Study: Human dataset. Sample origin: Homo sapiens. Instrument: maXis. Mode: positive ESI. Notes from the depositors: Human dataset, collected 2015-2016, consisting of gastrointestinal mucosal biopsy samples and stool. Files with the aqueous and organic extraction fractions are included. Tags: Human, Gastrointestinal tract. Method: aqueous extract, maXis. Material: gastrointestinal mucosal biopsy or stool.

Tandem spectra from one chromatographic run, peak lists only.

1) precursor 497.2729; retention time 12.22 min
<pre>
95.0868  0.073
111.1152  0.230
112.9976  0.771
113.9768  0.069
138.0574  0.073
138.9230  0.066
139.0170  0.095
149.1308  0.067
150.0992  0.080
151.1506  0.070
165.1202  0.083
169.0230  1.000
176.1410  0.067
177.0179  0.074
184.0698  0.108
189.0807  0.068
192.9294  0.069
206.9326  0.067
212.0102  0.080
237.0160  0.069
254.1459  0.079
260.9468  0.101
266.9663  0.069
283.9745  0.067
301.0560  0.091
302.2608  0.100
312.9563  0.068
325.3058  0.069
329.9615  0.074
337.0071  0.075
367.3158  0.106
384.3272  0.072
389.2097  0.089
441.2162  0.108
442.2048  0.067
497.2739  0.375
</pre>

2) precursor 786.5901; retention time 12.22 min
<pre>
125.0006  0.067
184.0713  1.000
185.0720  0.122
186.0708  0.053
248.9536  0.044
286.9764  0.095
300.9970  0.062
459.2814  0.215
460.2783  0.067
481.2655  0.049
605.5249  0.047
786.5861  0.079
</pre>

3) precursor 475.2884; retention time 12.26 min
<pre>
112.9994  0.133
142.1433  0.138
147.1179  0.111
150.9715  0.101
168.9602  0.113
169.0205  0.201
175.0183  0.196
217.0317  0.102
233.0554  0.117
236.8687  0.109
251.0458  1.000
251.0898  0.154
252.0529  0.436
252.1720  0.099
257.0948  0.106
258.0677  0.101
262.2807  0.102
280.9243  0.101
305.2261  0.106
307.1097  0.881
308.1118  0.400
320.9395  0.104
321.0606  0.115
325.1194  0.144
329.2507  0.122
341.2994  0.192
342.2984  0.104
363.1730  0.907
364.1786  0.162
367.3364  0.099
377.1792  0.102
381.2977  0.106
397.3105  0.102
419.2437  0.232
447.2740  0.109
473.3130  0.153
</pre>

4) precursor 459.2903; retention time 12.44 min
<pre>
113.0010  0.094
119.0891  0.034
126.0329  0.035
133.0916  0.035
133.9353  0.046
134.9835  0.254
155.9332  0.030
158.9862  0.029
159.0141  0.031
169.0258  0.057
175.0156  0.046
186.9864  0.040
191.0105  0.427
192.0115  0.048
196.0916  0.038
199.0084  0.029
206.0263  0.031
211.0958  0.030
213.0382  0.038
276.8283  0.034
303.1637  0.032
337.1939  0.033
339.2082  0.046
341.1953  0.036
343.2030  0.032
358.9415  0.031
365.3052  0.123
366.3075  0.066
367.3205  0.065
398.7313  0.029
403.2096  0.034
427.2689  0.082
443.2968  0.037
457.2786  0.043
457.3140  0.038
459.2883  1.000
</pre>

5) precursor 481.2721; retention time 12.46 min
<pre>
113.0027  0.151
119.0906  0.072
121.1027  0.068
123.1199  0.077
124.9384  0.189
125.9465  0.079
132.1028  0.069
155.9563  0.126
156.9653  0.490
158.9655  0.080
169.0292  0.161
170.1063  0.091
182.9760  0.097
183.0712  0.074
187.9907  0.091
195.2075  0.070
196.9974  0.239
200.0867  0.079
215.0089  0.119
239.0703  0.075
247.1625  0.085
265.8080  0.074
277.2915  0.074
294.3152  0.068
325.2849  0.140
341.2944  0.074
344.0652  0.072
367.3270  0.115
441.2953  0.081
449.2413  1.000
449.3630  0.073
450.2488  0.248
451.2600  0.252
461.4437  0.094
479.3108  0.125
481.2715  0.942
</pre>

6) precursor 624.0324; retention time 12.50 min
<pre>
477.9894  0.053
540.0074  0.112
558.0184  0.047
622.0318  1.000
</pre>

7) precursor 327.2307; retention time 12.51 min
<pre>
75.9321  0.165
76.0603  0.162
95.0848  0.140
97.0646  0.165
98.0638  0.160
103.0772  0.145
113.0593  0.175
117.0931  0.198
121.1024  0.152
125.0934  0.167
128.1068  0.150
136.1208  0.162
139.0071  0.145
139.1125  0.157
145.1026  0.142
146.9907  0.195
153.1315  0.162
158.1556  0.140
159.1387  0.305
165.9667  0.162
172.1617  0.175
177.1423  0.172
179.1480  0.140
186.1838  0.270
215.8833  0.235
221.1369  0.152
230.8540  0.165
242.0804  0.160
256.2623  0.688
257.2636  0.190
283.2056  0.203
285.2817  0.618
303.2855  0.142
322.0350  0.142
325.2232  0.175
327.2314  1.000
</pre>

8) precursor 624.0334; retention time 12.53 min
<pre>
477.9884  0.056
540.0039  0.145
558.0135  0.053
622.0283  1.000
</pre>

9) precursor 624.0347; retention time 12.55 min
<pre>
477.9918  0.048
540.0084  0.114
558.0159  0.041
622.0313  1.000
</pre>

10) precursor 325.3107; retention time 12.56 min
<pre>
93.0662  0.662
95.0829  0.689
96.0915  0.770
98.0697  0.905
105.0703  0.703
115.9606  0.635
127.0402  0.716
134.1059  0.676
137.1315  1.000
145.1169  0.824
149.1322  0.757
153.1192  0.838
157.0152  0.797
165.1226  0.689
166.0153  0.635
167.1467  0.676
167.1673  0.797
173.1358  0.905
195.1252  0.635
195.1779  0.703
202.1935  0.676
212.8738  0.973
220.1506  0.743
223.1633  0.689
225.1721  0.676
228.8906  0.648
233.9144  0.676
235.9099  0.676
236.0962  0.987
241.1626  0.676
257.2678  0.919
263.1774  0.703
279.1324  0.743
285.2801  0.933
286.2797  0.662
323.1809  0.703
</pre>

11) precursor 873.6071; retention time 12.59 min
<pre>
97.1005  0.065
109.0969  0.043
111.1191  0.094
113.0006  0.259
117.0927  0.045
123.1223  0.041
149.1377  0.043
169.0287  1.000
170.0323  0.096
184.0734  0.042
187.0429  0.071
249.2605  0.050
258.1737  0.049
324.9844  0.061
325.3153  0.043
326.3188  0.074
327.3293  0.052
435.3007  0.049
437.3109  0.179
438.3145  0.054
439.3253  0.116
</pre>

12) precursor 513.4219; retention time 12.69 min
<pre>
109.0272  0.049
134.9870  0.062
137.1340  0.059
138.0606  0.049
145.1053  0.049
151.1508  0.045
169.0305  0.055
170.9906  0.044
172.0397  0.058
172.9116  0.047
174.0768  0.056
177.1191  0.050
193.0132  0.060
204.1268  0.066
205.0907  0.047
221.1380  0.052
226.0811  0.049
241.0252  0.044
247.0024  0.047
256.2833  0.044
273.2312  0.044
274.2705  0.051
277.8009  0.060
283.2643  0.062
293.1413  0.052
302.9798  0.049
341.3221  0.061
345.8111  0.049
412.0583  0.054
434.2845  0.047
465.5522  0.048
469.3815  0.047
502.9849  0.049
511.2526  0.055
511.3580  0.044
513.4246  1.000
</pre>

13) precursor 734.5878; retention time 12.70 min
<pre>
156.1401  0.126
169.0363  0.128
184.0765  1.000
184.1342  0.093
186.0762  0.124
198.0245  0.090
222.1442  0.128
232.1432  0.109
300.2526  0.112
300.2892  0.087
310.3244  0.118
312.3235  0.087
322.7905  0.089
329.0273  0.100
340.2918  0.086
351.8104  0.087
352.2600  0.107
370.7950  0.101
378.0568  0.089
398.8066  0.109
406.8054  0.096
414.8269  0.086
437.2076  0.095
437.2982  0.131
447.3975  0.096
459.3055  0.093
523.1960  0.092
524.2469  0.086
536.5128  0.126
554.5198  0.109
555.5302  0.323
597.8939  0.096
653.3619  0.087
691.3397  0.101
731.5295  0.118
734.5798  0.156
</pre>

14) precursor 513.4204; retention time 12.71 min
<pre>
111.1004  0.088
113.0047  0.082
135.0682  0.087
169.0318  0.134
175.0227  0.072
177.1091  0.084
190.1277  0.100
190.9811  0.073
193.1105  0.072
198.9437  0.068
206.9830  0.089
211.0321  0.068
227.1800  0.073
236.2175  0.070
247.0313  0.098
255.0941  0.084
256.2652  0.065
257.2529  0.091
265.9962  0.068
271.9634  0.075
283.2719  0.066
286.9909  0.070
294.0038  0.083
299.1833  0.077
301.1411  0.110
305.0777  0.066
314.1750  0.091
326.1393  0.070
327.1848  0.075
341.3291  0.072
343.3547  0.088
343.8558  0.077
381.3620  0.070
405.8090  0.075
511.3005  0.075
513.4215  1.000
</pre>

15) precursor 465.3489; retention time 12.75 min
<pre>
94.9917  0.088
95.0877  0.091
97.9684  0.095
105.0735  0.083
109.1068  0.162
110.1083  0.097
111.1433  0.088
112.1178  0.086
113.0031  1.000
123.1247  0.085
124.1260  0.088
129.9984  0.083
133.0867  0.108
141.9647  0.095
152.0582  0.110
155.0163  0.181
169.0320  0.902
176.0197  0.104
181.0929  0.100
185.0330  0.105
187.0420  0.092
197.0016  0.101
217.2031  0.083
220.1514  0.098
231.0785  0.092
241.0910  0.083
271.9676  0.085
281.1205  0.097
294.8045  0.088
330.1643  0.095
343.2104  0.165
359.2208  0.207
427.3376  0.089
433.2629  0.091
462.2995  0.094
465.3475  0.108
</pre>

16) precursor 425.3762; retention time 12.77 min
<pre>
109.0994  0.054
113.0047  0.086
114.9969  0.047
140.9851  0.038
151.1547  0.045
152.0661  0.039
154.9986  0.042
158.9814  0.050
159.0008  0.054
160.9935  0.062
167.0002  0.041
167.0199  0.050
169.0345  0.119
171.0123  0.079
173.0162  0.105
175.0103  0.041
181.0375  0.039
184.9688  0.040
184.9884  0.070
186.9966  0.046
189.0148  0.045
190.0150  0.054
195.0772  0.040
199.0046  0.056
199.0331  0.062
209.0844  0.072
227.2128  0.038
247.1250  0.039
300.8121  0.040
313.2843  0.078
324.3331  0.038
328.2000  0.038
359.2391  0.049
369.8406  0.039
397.2504  0.047
425.3746  1.000
</pre>

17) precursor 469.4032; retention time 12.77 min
<pre>
118.0158  0.090
140.0857  0.102
149.1399  0.098
155.9985  0.079
157.0107  0.077
167.0188  0.078
169.0933  0.102
170.0458  0.090
175.1564  0.093
181.0615  0.085
194.0228  0.098
197.0219  0.077
197.0554  0.089
202.0479  0.079
206.9571  0.078
212.9421  0.101
213.0436  0.124
246.1448  0.082
261.1363  0.078
267.0087  0.086
283.0714  0.082
286.2239  0.079
310.3608  0.098
327.2536  0.093
339.2999  0.087
342.2182  0.082
352.3269  0.085
355.1196  0.097
401.2181  0.089
429.3593  0.085
437.2375  0.089
466.5498  0.138
466.9545  0.087
467.3099  0.085
467.5689  0.129
469.4029  1.000
</pre>

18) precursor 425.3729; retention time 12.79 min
<pre>
113.0017  0.097
116.9916  0.083
118.9715  0.074
125.1377  0.050
128.9848  0.049
141.9574  0.055
143.0048  0.100
149.1416  0.052
156.9923  0.050
157.0197  0.066
169.0321  0.086
169.0613  0.050
171.0075  0.082
172.9936  0.072
173.1094  0.050
174.9999  0.069
175.0088  0.113
183.0570  0.058
184.0841  0.066
184.9955  0.102
185.0191  0.100
187.0421  0.074
189.0084  0.056
190.0167  0.058
199.0029  0.054
213.0462  0.078
231.2111  0.076
235.2211  0.052
245.0717  0.055
249.1338  0.051
257.1094  0.077
271.1465  0.052
311.1669  0.056
313.2762  0.115
341.2080  0.087
425.3718  1.000
</pre>

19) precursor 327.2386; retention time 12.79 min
<pre>
56.0866  0.070
97.9741  0.087
103.0799  0.110
105.0530  0.082
121.1036  0.090
142.0792  0.088
142.1716  0.083
159.0814  0.078
161.1338  0.095
163.0014  0.112
170.1071  0.117
191.1885  0.073
194.0161  0.100
204.8651  0.070
212.1555  0.085
216.8952  0.080
221.8916  0.080
222.8639  0.070
227.0288  0.090
228.1864  0.090
229.0459  0.075
233.2619  0.095
233.9094  0.137
237.8165  0.080
245.1526  0.070
256.8959  0.093
256.9246  0.090
265.2722  0.075
267.2801  0.087
284.1845  0.082
284.2991  0.075
285.2939  0.072
307.1038  0.072
325.2306  0.133
325.3486  0.118
327.2396  1.000
</pre>

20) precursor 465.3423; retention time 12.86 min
<pre>
99.9110  0.080
113.0021  0.507
115.0059  0.076
123.1217  0.073
127.0518  0.084
133.0931  0.076
135.1188  0.089
147.0153  0.074
165.0494  0.084
169.0288  1.000
169.0655  0.071
170.0045  0.088
170.0351  0.121
170.9908  0.084
171.0376  0.125
173.0046  0.083
184.9932  0.089
187.9438  0.070
189.0047  0.115
193.0163  0.081
201.0207  0.075
210.1059  0.086
214.2463  0.070
215.1959  0.088
252.1591  0.086
259.0072  0.071
265.1276  0.085
270.1126  0.080
305.0876  0.086
339.1900  0.145
339.8493  0.104
355.3206  0.076
373.7295  0.090
383.2580  0.073
417.3130  0.078
462.3802  0.078
</pre>

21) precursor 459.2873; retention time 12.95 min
<pre>
105.0342  0.148
113.0022  0.182
116.9802  0.122
133.9271  0.135
134.9848  0.163
135.0474  0.116
135.1237  0.169
135.9359  0.206
149.0616  0.148
149.1368  0.143
153.9376  0.126
157.0633  0.122
161.0972  0.135
169.0328  0.689
169.1296  0.124
175.0135  0.173
181.0000  0.116
181.0481  0.113
191.0121  0.336
199.0244  0.139
205.1562  0.122
209.0580  0.113
238.0868  0.111
253.1315  0.113
257.8433  0.120
273.2110  0.131
291.0988  0.116
313.1171  0.120
327.2870  0.118
328.1291  0.122
343.1942  0.139
349.3194  0.116
365.3112  0.169
368.3480  0.129
411.3507  0.118
459.2863  1.000
</pre>

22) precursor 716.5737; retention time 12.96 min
<pre>
184.0757  0.090
247.2449  0.046
252.2691  0.205
264.2706  1.000
265.2728  0.232
266.2881  0.070
272.2610  0.111
282.2831  0.142
506.4909  0.062
518.4963  0.224
519.4958  0.139
520.5059  0.085
536.5068  0.176
537.5052  0.062
538.5166  0.054
698.5658  0.069
699.5544  0.065
</pre>

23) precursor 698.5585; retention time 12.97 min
<pre>
125.9967  0.098
133.0888  0.115
144.0134  0.094
162.9061  0.094
184.0763  1.000
223.0664  0.092
231.1330  0.098
247.1145  0.112
252.2696  0.318
262.2475  0.099
264.2684  0.297
266.2770  0.107
270.9650  0.108
282.2764  0.107
282.3110  0.094
291.8725  0.103
311.1364  0.096
325.0756  0.108
327.2412  0.197
328.2443  0.153
328.8388  0.108
330.3183  0.103
354.2106  0.115
371.1880  0.119
373.2119  0.098
373.2473  0.096
408.8108  0.135
489.6841  0.096
495.3349  0.098
518.4954  0.139
570.0939  0.108
596.3069  0.121
597.3024  0.156
620.8188  0.096
695.4545  0.098
696.2148  0.121
</pre>

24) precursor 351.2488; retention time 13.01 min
<pre>
98.9785  0.102
98.9924  0.093
112.0378  0.076
113.0521  0.116
114.1007  0.077
121.0642  0.116
123.0900  0.120
124.0836  0.090
124.9975  0.204
129.0140  0.076
135.1097  0.130
166.0627  0.085
179.1546  0.088
184.0732  1.000
184.1060  0.106
184.1405  0.095
185.0731  0.123
186.0413  0.107
195.0987  0.076
195.1765  0.095
228.2352  0.118
240.0724  0.085
242.1589  0.118
252.2563  0.097
256.2601  0.083
264.1566  0.085
264.2689  0.634
265.2682  0.090
278.1084  0.114
292.1169  0.083
303.1818  0.118
311.1922  0.079
314.3596  0.129
329.2638  0.090
349.2707  0.081
349.3633  0.102
</pre>

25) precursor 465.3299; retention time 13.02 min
<pre>
94.9892  0.177
109.1073  0.108
111.1202  0.101
112.9992  0.878
114.1347  0.113
125.1353  0.103
126.9721  0.112
131.0131  0.103
141.1397  0.118
147.0546  0.112
156.0390  0.100
156.9742  0.122
169.0248  1.000
170.0283  0.128
170.9965  0.142
174.9939  0.135
185.0097  0.159
188.0094  0.105
189.1313  0.101
191.1816  0.098
197.0750  0.132
207.2087  0.112
213.0317  0.101
215.0033  0.137
224.0563  0.105
242.2888  0.108
257.1638  0.115
267.9044  0.150
280.9199  0.112
291.2817  0.120
303.8513  0.117
338.0174  0.103
340.1969  0.098
371.3327  0.101
403.8453  0.100
413.3558  0.118
</pre>

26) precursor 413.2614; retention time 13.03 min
<pre>
107.0833  0.073
112.9985  0.077
119.0866  0.072
121.1072  0.073
153.1637  0.067
157.8609  0.067
158.9918  0.071
163.1086  0.065
165.0743  0.067
167.0390  0.068
171.0016  0.125
172.0418  0.068
173.1334  0.117
175.0795  0.083
179.0523  0.068
181.9783  0.078
184.9814  0.072
189.0134  0.387
214.2535  0.077
227.1830  0.071
249.1011  0.065
254.0953  0.097
265.2641  0.067
301.1390  0.560
302.1422  0.285
315.8995  0.070
343.0035  0.073
358.7901  0.075
373.3439  0.067
383.7586  0.064
386.3524  0.066
395.2794  0.112
395.9643  0.083
397.2944  0.068
410.4967  0.073
413.2629  1.000
</pre>

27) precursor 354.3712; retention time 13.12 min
<pre>
86.0991  0.049
98.9846  0.043
102.0889  0.033
116.1052  0.080
124.9978  0.042
142.1261  0.032
144.1355  0.034
145.0941  0.034
158.1542  0.046
159.1281  0.041
166.0686  0.055
172.0611  0.038
172.1654  0.032
184.0711  0.228
186.1902  0.034
187.0755  0.033
187.8103  0.042
189.1229  0.032
195.0680  0.038
223.0753  0.034
224.0174  0.042
225.1076  0.033
228.2259  0.034
229.1307  0.037
230.1338  0.036
236.2408  0.042
240.2385  0.040
242.2577  0.033
264.2627  0.223
265.2696  0.041
271.0661  0.036
284.2925  0.252
285.2921  0.053
308.8994  0.034
336.1741  0.034
354.3694  1.000
</pre>

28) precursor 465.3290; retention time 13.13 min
<pre>
95.0453  0.098
97.9665  0.112
112.9990  1.000
121.0663  0.145
127.0078  0.121
145.0989  0.151
149.1275  0.096
150.0222  0.138
151.1418  0.096
153.0515  0.098
159.0003  0.105
169.0248  0.995
170.0281  0.218
183.0572  0.106
184.9845  0.186
192.0261  0.099
203.0888  0.112
207.0311  0.165
225.1017  0.099
237.0236  0.106
237.2287  0.098
241.0742  0.115
248.0840  0.099
253.0649  0.113
265.9103  0.108
269.1844  0.106
270.1702  0.117
301.8309  0.098
333.9982  0.103
336.9946  0.112
339.3020  0.105
353.3834  0.115
377.2121  0.108
377.9460  0.099
445.3569  0.105
463.3549  0.149
</pre>

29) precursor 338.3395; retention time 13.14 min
<pre>
66.8902  0.448
96.0907  0.581
102.0948  0.518
107.0822  0.448
110.1045  0.524
111.0823  0.455
112.1155  0.399
122.1052  0.469
123.1148  0.448
124.0857  0.455
124.1156  0.441
126.0932  0.448
130.1271  0.594
135.1133  1.000
142.1241  0.461
142.1569  0.441
156.1368  0.587
159.1006  0.441
163.1428  0.503
163.1806  0.476
165.1596  0.461
166.0831  0.406
167.1813  0.560
170.1630  0.406
177.1632  0.518
186.1848  0.448
191.1979  0.427
193.1295  0.420
205.0766  0.420
254.0905  0.441
261.2664  0.587
265.1103  0.406
274.8790  0.461
296.1666  0.420
321.3162  0.657
324.1653  0.497
</pre>

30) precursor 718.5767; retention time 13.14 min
<pre>
184.0738  0.172
252.2681  0.047
264.2657  0.117
266.2800  0.219
267.2845  0.047
272.2543  0.220
284.2938  0.393
285.2968  0.096
327.2274  0.045
518.4857  0.042
520.5031  0.122
521.5102  0.044
522.5150  0.047
538.5158  1.000
539.5180  0.307
540.5209  0.124
556.5258  0.324
557.5314  0.128
</pre>

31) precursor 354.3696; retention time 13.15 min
<pre>
83.9717  0.104
95.0840  0.090
102.0876  0.085
103.8930  0.074
104.9065  0.087
106.9380  0.089
123.1314  0.093
124.9959  0.086
145.8421  0.090
148.0807  0.089
154.1700  0.082
158.1492  0.085
162.9573  0.095
164.9936  0.079
166.0574  0.073
169.1274  0.082
183.1111  0.076
184.0715  0.786
186.8771  0.080
197.0664  0.080
197.1278  0.073
209.0610  0.106
223.9163  0.085
226.2154  0.087
239.8228  0.074
257.9644  0.096
264.2635  0.363
274.7802  0.087
284.2926  0.516
285.2969  0.140
286.3091  0.099
287.1641  0.085
287.9292  0.073
296.1290  0.073
296.1598  0.074
354.3720  1.000
</pre>

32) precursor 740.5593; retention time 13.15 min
<pre>
159.1407  0.061
169.0285  0.052
184.0746  0.161
184.8879  0.050
185.0745  0.094
186.0791  0.090
187.0456  0.064
191.0687  0.054
193.9702  0.051
210.1315  0.052
221.1527  0.077
251.1649  0.050
265.0682  0.053
267.9758  0.052
300.9151  0.059
301.1426  0.051
306.2883  0.058
321.9502  0.073
351.2451  0.056
379.1720  0.063
413.2625  0.149
419.2280  0.048
420.3601  0.048
435.3546  0.058
500.8293  0.057
515.3548  0.061
525.2754  0.054
532.5072  0.048
549.3997  0.051
621.6182  0.063
633.0540  0.053
664.5184  0.053
665.0002  0.074
683.4796  0.050
738.5482  0.105
740.5598  1.000
</pre>

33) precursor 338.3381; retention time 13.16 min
<pre>
100.0747  0.651
102.0897  0.328
107.0854  0.318
108.0897  0.384
109.0997  0.354
111.0526  0.303
111.0756  0.505
111.1181  0.288
114.0923  0.283
114.1299  0.303
121.0968  0.359
123.1084  0.389
124.1339  0.278
125.0569  0.308
125.0985  0.626
130.1198  0.344
135.1137  0.308
140.0690  0.323
142.1232  0.273
153.1279  0.328
174.9852  0.288
185.8669  0.414
189.0019  0.404
191.0103  0.273
198.1890  0.283
202.1374  0.384
239.1451  0.318
264.9733  0.404
266.1589  0.318
277.9513  0.298
284.2969  0.404
296.3262  0.313
303.2964  0.444
331.2164  0.278
336.2822  0.298
338.3410  1.000
</pre>

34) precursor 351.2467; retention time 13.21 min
<pre>
72.8928  0.119
95.0798  0.096
97.0593  0.066
97.1044  0.097
98.9801  0.084
123.0820  0.118
124.9992  0.203
137.1345  0.099
139.1109  0.094
149.1441  0.101
153.0903  0.084
163.1065  0.079
165.1616  0.087
177.1428  0.103
181.1174  0.103
184.0721  1.000
186.0703  0.092
196.1377  0.101
198.2171  0.103
230.1366  0.118
243.9801  0.113
251.1263  0.081
253.1747  0.097
254.1435  0.077
256.2697  0.106
264.2670  0.344
265.2615  0.064
266.3050  0.126
269.1509  0.071
284.2943  0.108
289.2181  0.076
305.3314  0.066
307.1646  0.076
311.1559  0.071
336.1366  0.076
349.1873  0.076
</pre>

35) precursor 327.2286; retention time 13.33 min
<pre>
97.0984  0.106
105.0676  0.090
109.0970  0.122
112.9930  0.085
117.9613  0.096
136.1152  0.087
140.0157  0.083
155.0526  0.124
157.1013  0.083
165.1113  0.112
173.1007  0.101
173.1243  0.087
176.9771  0.099
183.0522  0.087
186.7905  0.112
186.9372  0.099
198.1873  0.101
215.8938  0.110
216.8817  0.085
220.8639  0.094
222.8650  0.103
223.1440  0.106
228.9086  0.090
230.8524  0.103
233.9006  0.104
235.8931  0.099
250.1331  0.097
251.9882  0.096
252.1397  0.115
266.1021  0.089
269.1131  0.085
275.1729  0.083
279.9149  0.122
284.2892  0.198
285.1807  0.090
327.2277  1.000
</pre>

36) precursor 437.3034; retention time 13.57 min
<pre>
80.0912  0.052
92.9379  0.044
96.9960  0.047
103.0489  0.041
109.0978  0.043
113.0004  0.800
114.0033  0.080
125.0987  0.049
136.0723  0.047
136.9990  0.049
139.0191  0.049
147.1151  0.046
151.0145  0.069
156.9831  0.041
168.0657  0.058
169.0259  1.000
170.0379  0.084
181.1706  0.055
184.8898  0.068
189.0374  0.047
193.1232  0.043
199.0799  0.053
204.0268  0.044
209.0200  0.044
256.9846  0.041
261.2498  0.041
295.3013  0.053
315.1595  0.058
334.2305  0.049
356.2626  0.044
359.3232  0.044
</pre>

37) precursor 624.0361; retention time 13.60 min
<pre>
477.9914  0.056
540.0076  0.124
622.0325  1.000
</pre>

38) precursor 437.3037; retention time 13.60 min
<pre>
95.0908  0.042
97.0606  0.042
107.0480  0.054
109.0995  0.042
111.1191  0.041
112.9999  0.971
114.0041  0.048
121.1047  0.051
123.1123  0.055
134.9269  0.056
136.9955  0.049
137.1363  0.052
149.0271  0.049
151.1457  0.048
154.1344  0.051
159.1121  0.045
160.0815  0.042
169.0268  1.000
169.9806  0.051
170.0317  0.048
184.0096  0.048
187.0338  0.041
187.1154  0.040
193.0483  0.070
198.0518  0.041
209.0531  0.122
211.0365  0.041
211.0645  0.092
270.3133  0.043
300.1372  0.042
313.2251  0.045
323.1742  0.044
</pre>

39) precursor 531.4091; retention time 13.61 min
<pre>
97.1044  0.288
104.9999  1.000
105.9988  0.150
106.9976  0.175
109.1000  0.155
115.0187  0.178
119.0788  0.150
122.1042  0.135
161.0285  0.138
162.9030  0.173
163.9093  0.128
164.9237  0.160
169.0256  0.248
178.0272  0.168
179.9926  0.158
209.0232  0.140
223.1458  0.165
224.9458  0.128
231.0131  0.153
255.1777  0.133
281.1423  0.183
291.1961  0.133
337.2863  0.148
345.2096  0.233
349.1621  0.130
360.9073  0.130
363.2107  0.135
395.3508  0.140
415.2003  0.138
437.3602  0.130
472.3927  0.130
508.9361  0.140
513.3718  0.158
523.2824  0.135
529.3338  0.226
529.3808  0.180
</pre>

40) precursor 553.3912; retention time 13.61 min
<pre>
114.0911  0.091
117.0937  0.056
136.0676  0.055
145.0979  0.064
163.1137  0.075
169.0296  0.081
185.0979  0.067
198.0182  0.071
200.9746  0.060
226.2236  0.057
231.0838  0.056
231.2077  0.057
263.1959  0.151
264.2690  0.231
265.2726  0.056
282.2784  0.081
298.3526  0.073
304.1590  0.065
312.1750  0.098
313.1821  1.000
314.1869  0.236
315.1840  0.094
349.3479  0.070
355.1228  0.075
369.2094  0.086
393.1434  0.077
411.1961  0.062
424.1466  0.074
460.2837  0.056
501.7865  0.079
537.2336  0.056
538.5203  0.106
550.6254  0.172
551.6273  0.055
551.7091  0.058
553.3970  0.534
</pre>
